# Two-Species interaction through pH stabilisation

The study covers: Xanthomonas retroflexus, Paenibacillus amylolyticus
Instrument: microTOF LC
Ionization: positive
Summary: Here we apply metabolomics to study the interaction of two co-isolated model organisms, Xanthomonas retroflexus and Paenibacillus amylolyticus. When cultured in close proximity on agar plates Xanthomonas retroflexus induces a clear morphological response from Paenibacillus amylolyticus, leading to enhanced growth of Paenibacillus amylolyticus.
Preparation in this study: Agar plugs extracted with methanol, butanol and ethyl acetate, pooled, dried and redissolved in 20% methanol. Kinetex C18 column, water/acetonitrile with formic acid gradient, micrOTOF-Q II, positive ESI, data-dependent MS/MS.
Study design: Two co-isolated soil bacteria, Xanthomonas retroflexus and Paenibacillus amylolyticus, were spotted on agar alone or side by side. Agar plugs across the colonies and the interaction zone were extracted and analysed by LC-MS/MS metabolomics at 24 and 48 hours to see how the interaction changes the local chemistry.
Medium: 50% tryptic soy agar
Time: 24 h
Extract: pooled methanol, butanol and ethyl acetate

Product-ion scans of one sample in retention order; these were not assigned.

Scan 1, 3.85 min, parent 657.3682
[126.0536,1] | [169.1327,3] | [171.1495,5] | [195.1119,2] | [197.1269,6] | [199.1436,14] | [200.1475,2] | [226.1486,2] | [227.1065,2] | [245.1274,2] | [263.1401,54] | [264.1427,7] | [265.1438,1] | [280.2034,1] | [296.1967,3] | [298.2105,4] | [324.1948,1] | [360.1928,100] | [361.1967,19] | [362.1998,3] | [395.2635,2] | [459.2562,2]

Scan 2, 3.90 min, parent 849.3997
[147.0744,6] | [226.1236,5] | [227.1055,5] | [244.1308,30] | [245.1299,6] | [263.1374,10] | [298.1761,7] | [341.1837,100] | [342.1848,19] | [343.1923,4] | [346.1523,7] | [360.1924,16] | [363.1755,5] | [397.2454,5] | [434.2033,4] | [474.2076,14] | [475.2041,5] | [496.3121,4] | [530.7820,6] | [531.2831,5] | [571.2676,4] | [684.3438,16]

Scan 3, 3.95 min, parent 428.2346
[169.1345,33] | [171.1143,35] | [184.1350,10] | [197.1284,44] | [198.1344,7] | [199.1098,63] | [202.1076,10] | [263.1406,45] | [264.1433,7] | [279.1693,7] | [280.1677,26] | [296.1980,39] | [297.2005,10] | [298.1779,100] | [299.1789,18] | [360.1923,8] | [367.2655,6] | [369.2498,18] | [370.2477,7] | [379.2346,8] | [397.2428,56] | [398.2492,15]

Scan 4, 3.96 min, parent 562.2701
[120.0820,29] | [129.1024,16] | [136.0764,8] | [169.1352,9] | [181.0994,9] | [197.1304,12] | [209.0926,12] | [217.1333,16] | [226.1559,36] | [244.1348,11] | [245.1316,9] | [263.1401,100] | [264.1444,18] | [274.1553,8] | [303.1736,11] | [317.1739,9] | [326.1729,24] | [355.2110,9] | [361.2232,8] | [373.2224,13] | [389.2209,18] | [536.2899,24]

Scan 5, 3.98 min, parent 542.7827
[119.0811,7] | [129.1016,5] | [169.1332,20] | [195.0861,5] | [197.1282,20] | [199.1105,5] | [213.0938,6] | [230.1145,26] | [263.1397,100] | [264.1437,16] | [266.1161,4] | [280.1682,7] | [296.1986,23] | [298.1744,12] | [331.1618,9] | [360.1915,45] | [361.1946,13] | [369.2453,5] | [385.2012,5] | [395.2595,5] | [397.2481,8] | [405.1792,5]

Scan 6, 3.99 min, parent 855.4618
[169.1352,4] | [171.1155,3] | [197.1290,7] | [199.1117,8] | [263.1400,27] | [264.1417,3] | [280.1681,3] | [296.1972,9] | [298.1780,26] | [299.1789,4] | [360.1929,100] | [361.1956,19] | [362.1975,3] | [369.2493,9] | [395.2610,5] | [397.2452,45] | [398.2461,8] | [459.2592,5] | [468.3168,7] | [478.3004,6] | [496.3124,29] | [497.3150,8]

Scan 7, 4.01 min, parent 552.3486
[126.0548,1] | [183.1492,24] | [184.1515,4] | [211.1449,37] | [212.1478,5] | [229.1557,100] | [230.1580,10] | [244.1303,1] | [255.1707,1] | [306.2176,3] | [324.2288,6] | [325.2325,2] | [342.2384,3] | [421.2805,2] | [439.2876,2]

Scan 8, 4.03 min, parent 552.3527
[183.1492,20] | [184.1523,3] | [211.1452,35] | [212.1475,4] | [229.1558,100] | [230.1584,11] | [244.1303,1] | [255.1719,1] | [306.2190,4] | [324.2302,7] | [325.2322,1] | [342.2405,4] | [421.2792,2] | [439.2902,2]

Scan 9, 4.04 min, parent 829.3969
[115.0862,5] | [209.0941,6] | [226.1198,23] | [244.1299,37] | [245.1323,5] | [278.1503,4] | [296.1623,4] | [323.1730,8] | [341.1832,100] | [342.1843,18] | [367.2362,4] | [395.2277,8] | [406.2073,8] | [434.2022,21] | [435.2042,5] | [436.2524,7] | [488.2488,4] | [526.2685,10] | [531.2562,8] | [645.3429,6] | [673.3388,12] | [674.3361,4]

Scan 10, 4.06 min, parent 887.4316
[120.0809,11] | [136.0762,9] | [155.0820,20] | [183.1495,30] | [211.1449,12] | [233.1287,19] | [240.1712,10] | [245.1297,10] | [252.1368,20] | [261.1247,19] | [263.1400,10] | [337.2249,84] | [338.2276,15] | [365.2201,100] | [366.2216,19] | [383.2281,10] | [480.2826,100] | [481.2845,26] | [505.2441,9] | [512.2875,10] | [627.3532,13] | [772.4070,13]

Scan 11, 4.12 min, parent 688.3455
[116.0712,14] | [155.0828,13] | [169.1343,100] | [170.1389,11] | [197.1272,30] | [217.1365,10] | [241.0841,12] | [245.1303,7] | [255.1028,8] | [263.1433,12] | [302.1499,7] | [310.2116,12] | [338.1351,78] | [339.1394,20] | [385.2208,9] | [409.2079,55] | [410.2304,13] | [437.2031,63] | [438.2080,14] | [573.3150,10] | [574.3179,8] | [683.4028,7]

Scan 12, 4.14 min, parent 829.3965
[115.0871,5] | [181.0991,4] | [209.0930,9] | [226.1217,19] | [244.1300,41] | [245.1336,5] | [263.1404,4] | [296.1607,5] | [323.1753,10] | [341.1834,100] | [342.1858,16] | [367.2347,5] | [377.2185,4] | [395.2301,11] | [406.2094,6] | [434.2029,19] | [435.2050,5] | [436.2501,5] | [526.2689,11] | [531.2581,7] | [645.3474,4] | [673.3413,9]

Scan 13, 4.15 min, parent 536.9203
[120.0801,19] | [129.1027,52] | [136.0771,20] | [169.1348,30] | [195.1142,9] | [197.1281,25] | [213.1284,9] | [217.1366,29] | [226.1566,51] | [240.1364,24] | [241.1271,9] | [245.1310,24] | [258.1459,9] | [261.1143,9] | [263.1400,100] | [264.1433,13] | [313.1903,10] | [326.1715,15] | [355.1924,10] | [371.1868,16] | [376.1713,9] | [389.1967,18]

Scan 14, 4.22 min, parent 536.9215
[120.0817,21] | [129.1035,32] | [136.0758,22] | [169.1331,23] | [181.1276,7] | [195.1134,10] | [197.1302,11] | [209.0913,8] | [215.1217,10] | [217.1350,25] | [226.1560,57] | [240.1366,20] | [241.1252,7] | [245.1310,21] | [258.1448,10] | [263.1412,100] | [264.1451,21] | [326.1728,16] | [355.1994,7] | [361.2185,8] | [371.1834,12] | [389.1979,16]

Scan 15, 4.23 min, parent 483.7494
[140.0708,12] | [169.1338,77] | [184.1389,7] | [185.0928,8] | [197.1285,72] | [198.1330,8] | [263.1401,100] | [264.1419,17] | [268.2043,8] | [292.1304,20] | [294.1818,12] | [296.1980,77] | [297.2004,15] | [310.1402,34] | [360.1923,38] | [361.1957,9] | [367.2701,12] | [381.2125,26] | [393.2491,15] | [395.2652,35] | [396.2685,8] | [409.2077,28]

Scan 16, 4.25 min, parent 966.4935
[169.1347,4] | [195.1138,1] | [197.1289,2] | [263.1408,21] | [264.1428,3] | [268.2032,1] | [292.1319,1] | [296.1986,2] | [310.1408,4] | [360.1945,100] | [361.1964,15] | [362.1979,2] | [381.2140,7] | [382.2183,1] | [409.2088,16] | [410.2132,3] | [459.2595,3] | [480.2827,5] | [481.2846,1] | [508.2778,19] | [509.2793,5] | [607.3466,3]

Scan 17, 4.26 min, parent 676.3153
[104.0507,4] | [120.0806,6] | [166.0864,8] | [169.1342,5] | [181.0973,5] | [197.1297,7] | [199.1113,4] | [201.1094,6] | [209.0970,9] | [217.1368,12] | [226.1579,27] | [229.1050,10] | [245.1330,7] | [263.1407,100] | [264.1440,14] | [326.1758,12] | [358.1559,5] | [361.2242,5] | [373.2234,4] | [376.1682,16] | [389.2184,5] | [431.2145,5]

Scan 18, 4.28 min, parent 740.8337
[167.0804,6] | [183.1473,9] | [185.0943,5] | [189.0857,12] | [211.1481,7] | [217.1350,20] | [226.1543,24] | [229.1549,5] | [233.0973,14] | [245.1334,9] | [261.1008,7] | [263.1426,100] | [264.1432,19] | [326.1752,8] | [360.1940,8] | [389.2142,5] | [409.2117,5] | [489.2360,7] | [512.2877,6] | [714.3827,6]

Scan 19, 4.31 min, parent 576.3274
[127.0865,23] | [155.0816,27] | [183.1503,28] | [211.1420,21] | [231.1713,35] | [245.1245,11] | [254.1559,12] | [313.6976,19] | [317.1993,13] | [327.6917,11] | [331.1940,25] | [342.2054,54] | [342.7076,20] | [356.2047,21] | [390.7317,83] | [391.2329,39] | [404.7285,100] | [405.2316,40] | [405.7332,17] | [410.2523,25] | [447.2724,13] | [467.2757,20]

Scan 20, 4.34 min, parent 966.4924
[169.1331,4] | [263.1398,22] | [264.1456,8] | [310.1398,5] | [360.1924,100] | [361.1970,20] | [362.1938,4] | [381.2122,7] | [409.2090,25] | [410.2076,5] | [459.2628,3] | [480.2760,7] | [508.2766,27] | [509.2804,8] | [607.3375,5]

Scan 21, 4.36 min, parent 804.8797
[129.1023,6] | [166.0845,5] | [209.0921,9] | [226.1562,14] | [240.1376,9] | [245.1297,9] | [263.1402,100] | [264.1415,17] | [313.1872,5] | [326.1717,9] | [360.1949,5] | [371.1851,5] | [389.1864,14] | [633.3209,7]

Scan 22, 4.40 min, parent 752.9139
[126.0560,3] | [169.1346,2] | [183.1502,4] | [195.1112,4] | [197.1299,3] | [211.1461,6] | [263.1410,71] | [264.1452,10] | [296.1947,3] | [308.1956,5] | [360.1931,100] | [361.1962,22] | [362.1968,4] | [391.2378,2] | [409.2449,3] | [424.7486,3] | [459.2597,2] | [537.3028,3] | [538.3051,2] | [620.3400,3] | [638.3539,4] | [733.4229,2]

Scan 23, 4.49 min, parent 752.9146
[126.0585,2] | [169.1358,2] | [183.1485,3] | [195.1134,3] | [197.1286,2] | [211.1449,4] | [263.1407,61] | [264.1427,9] | [296.1962,2] | [308.1966,4] | [360.1938,100] | [361.1957,22] | [362.1973,3] | [391.2304,2] | [395.2622,2] | [409.2452,3] | [415.7439,2] | [537.3025,2] | [638.3551,4] | [639.3576,2] | [650.3871,2] | [733.4257,2]

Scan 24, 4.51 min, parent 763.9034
[183.1488,14] | [184.1517,2] | [195.1143,5] | [197.1299,3] | [211.1465,15] | [263.1405,49] | [264.1423,8] | [308.1992,7] | [360.1925,100] | [361.1953,29] | [362.2065,2] | [382.1764,7] | [409.2546,3] | [459.2636,3] | [478.2711,2] | [478.7560,3] | [527.8069,4] | [638.3554,3] | [707.3968,19] | [707.8972,20] | [708.4099,7] | [708.9028,3]

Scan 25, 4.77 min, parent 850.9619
[169.1348,60] | [183.1495,22] | [197.1288,13] | [211.1458,28] | [231.1712,54] | [324.2293,18] | [338.1355,58] | [339.1385,10] | [409.2091,60] | [410.2164,13] | [437.2042,100] | [438.2060,22] | [441.3066,28] | [442.3088,8] | [461.2689,8] | [510.8044,8] | [550.2855,25] | [551.2913,9] | [559.3301,8] | [607.3105,12] | [615.8754,9] | [630.8414,8]

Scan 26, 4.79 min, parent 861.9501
[169.1338,100] | [183.1494,38] | [197.1284,17] | [211.1459,27] | [231.1714,52] | [324.2308,15] | [338.1353,82] | [339.1418,15] | [409.2082,58] | [410.2147,14] | [437.2033,89] | [438.2084,26] | [441.3033,25] | [500.2871,22] | [550.2882,27] | [630.8391,16] | [649.8181,21] | [740.8857,23] | [741.9388,16] | [754.8920,17] | [755.3922,15] | [812.4517,20]

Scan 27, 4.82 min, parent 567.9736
[155.0837,11] | [169.1337,100] | [170.1334,8] | [183.1485,18] | [195.0782,12] | [197.1290,24] | [213.0865,9] | [231.1723,17] | [241.0823,15] | [255.1002,10] | [338.1363,48] | [342.2057,9] | [376.2244,12] | [388.7450,13] | [404.7254,12] | [409.2073,22] | [410.2422,12] | [437.2023,17] | [467.2764,14] | [496.8073,10] | [510.8023,11] | [511.3024,12]

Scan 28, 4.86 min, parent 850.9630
[169.1350,61] | [183.1497,27] | [197.1285,18] | [211.1445,34] | [231.1712,50] | [310.2099,9] | [324.2292,18] | [338.1351,64] | [339.1383,12] | [409.2085,63] | [410.2177,13] | [437.2034,100] | [438.2073,21] | [441.3058,31] | [442.3115,9] | [461.2697,11] | [510.8069,11] | [517.8110,8] | [550.2864,31] | [607.3087,14] | [616.8516,8] | [683.4001,9]

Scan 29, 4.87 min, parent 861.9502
[169.1349,100] | [183.1473,22] | [197.1269,18] | [211.1456,30] | [231.1715,53] | [324.2341,18] | [338.1341,58] | [409.2049,42] | [410.2171,12] | [437.2032,89] | [438.2056,24] | [439.2172,12] | [441.3067,32] | [550.2856,20] | [551.2874,15] | [616.3870,17] | [650.3153,15] | [741.9382,18] | [742.4485,12] | [755.3865,15] | [812.4561,15] | [812.9597,17]

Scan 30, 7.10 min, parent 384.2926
[98.0573,3] | [105.0690,8] | [107.0836,4] | [124.1132,12] | [133.0658,83] | [134.0706,6] | [152.1069,15] | [170.1192,27] | [198.1142,13] | [199.1136,4] | [216.1248,3] | [223.0797,5] | [338.3069,100] | [339.3084,24] | [340.3130,3]
